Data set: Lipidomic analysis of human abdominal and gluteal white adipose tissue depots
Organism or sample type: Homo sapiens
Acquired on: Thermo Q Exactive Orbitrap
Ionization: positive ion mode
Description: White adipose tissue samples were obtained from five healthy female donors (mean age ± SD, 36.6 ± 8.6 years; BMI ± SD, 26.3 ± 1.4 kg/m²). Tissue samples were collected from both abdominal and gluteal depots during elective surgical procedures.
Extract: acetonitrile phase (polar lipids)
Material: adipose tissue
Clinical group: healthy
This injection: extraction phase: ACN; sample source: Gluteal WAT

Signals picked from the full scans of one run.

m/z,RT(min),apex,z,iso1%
782.585,14.59,2.0e5,-,-
375.323,14.59,6.1e4,-,-
300.218,14.59,5.8e4,-,-
306.243,14.59,5.7e4,-,-
784.668,14.63,3.2e5,-,-
806.650,14.63,2.2e5,-,-
1130.297,14.72,1.2e5,1,112
497.426,14.72,5.9e4,-,-
372.167,14.77,5.5e4,-,-
356.390,14.77,5.2e4,-,-
1070.331,14.81,5.3e5,1,102
271.190,14.81,5.1e4,-,-
483.982,14.86,1.1e5,-,-
1136.806,14.90,1.8e5,1,69
726.625,14.90,5.9e4,-,-
481.285,14.95,5.4e4,-,-
637.971,14.99,6.0e4,-,-
459.303,14.99,5.8e4,-,-
550.418,14.99,4.9e4,-,-
640.836,15.04,5.3e4,-,-
638.658,15.08,5.4e5,1,46
758.607,15.08,8.1e4,-,-
836.734,15.08,6.5e4,-,-
314.278,15.08,5.2e4,-,-
293.174,15.08,5.1e4,-,-
551.505,15.08,4.9e4,-,-
661.540,15.13,1.3e5,-,-
657.587,15.13,9.8e4,-,-
823.668,15.17,5.1e5,1,56
891.657,15.17,9.6e4,-,-
351.244,15.17,6.5e4,-,-
340.395,15.17,4.9e4,-,-
665.552,15.22,1.5e5,-,-
572.849,15.22,8.0e4,-,-
619.529,15.26,2.2e5,-,-
614.573,15.26,9.7e4,-,-
816.570,15.26,8.5e4,-,-
476.309,15.26,5.8e4,-,-
781.984,15.26,5.6e4,-,-
613.562,15.26,5.5e4,-,-
307.191,15.26,5.4e4,-,-
934.292,15.31,4.3e5,1,82
355.070,15.31,1.5e5,-,-
957.271,15.31,1.4e5,-,-
891.235,15.31,1.2e5,-,-
360.151,15.31,6.6e4,-,-
688.522,15.31,6.6e4,-,-
746.566,15.31,6.4e4,-,-
298.246,15.31,6.3e4,-,-
557.446,15.31,6.0e4,-,-
475.311,15.31,5.9e4,-,-
300.218,15.31,5.7e4,-,-
541.452,15.31,5.5e4,-,-
493.123,15.35,1.2e5,-,-
616.386,15.35,1.0e5,-,-
521.993,15.35,6.4e4,-,-
376.271,15.35,6.3e4,-,-
453.167,15.35,6.1e4,-,-
505.391,15.35,5.9e4,-,-
708.615,15.40,1.1e5,-,-
713.571,15.44,8.9e4,-,-
363.253,15.44,7.4e4,-,-
351.579,15.49,5.0e4,-,-
682.600,15.53,2.0e5,1,40
537.573,15.53,1.9e5,-,-
687.555,15.53,9.5e4,-,-
724.968,15.53,8.4e4,-,-
389.255,15.53,5.5e4,-,-
754.620,15.62,5.1e4,-,-
773.626,15.67,6.5e4,-,-
1144.351,15.71,3.4e5,1,108
656.584,15.71,2.5e5,-,-
285.299,15.71,5.2e4,-,-
782.586,15.76,1.7e5,-,-
787.540,15.76,1.7e5,-,-
732.650,15.76,8.5e4,-,-
470.334,15.76,4.8e4,-,-
648.631,15.81,2.0e5,-,-
670.614,15.81,1.9e5,-,-
622.615,15.81,1.5e5,-,-
644.597,15.81,1.2e5,-,-
593.946,15.81,4.7e4,-,-
285.335,15.81,4.6e4,-,-
905.670,15.85,1.2e5,1,58
839.753,15.90,5.4e4,-,-
479.108,15.90,4.8e4,-,-
878.818,15.94,6.2e4,-,-
351.244,16.03,7.3e4,-,-
446.349,16.03,5.8e4,-,-
408.920,16.12,7.4e4,-,-
483.343,16.17,7.2e4,-,-
1008.310,16.21,5.6e5,1,98
982.363,16.21,2.6e5,-,-
829.718,16.21,2.5e5,1,52
965.253,16.21,1.5e5,1,67
1031.290,16.21,1.4e5,-,-
299.062,16.21,1.2e5,-,-
725.470,16.21,8.2e4,-,-
271.190,16.21,6.7e4,-,-
457.275,16.21,6.6e4,-,-
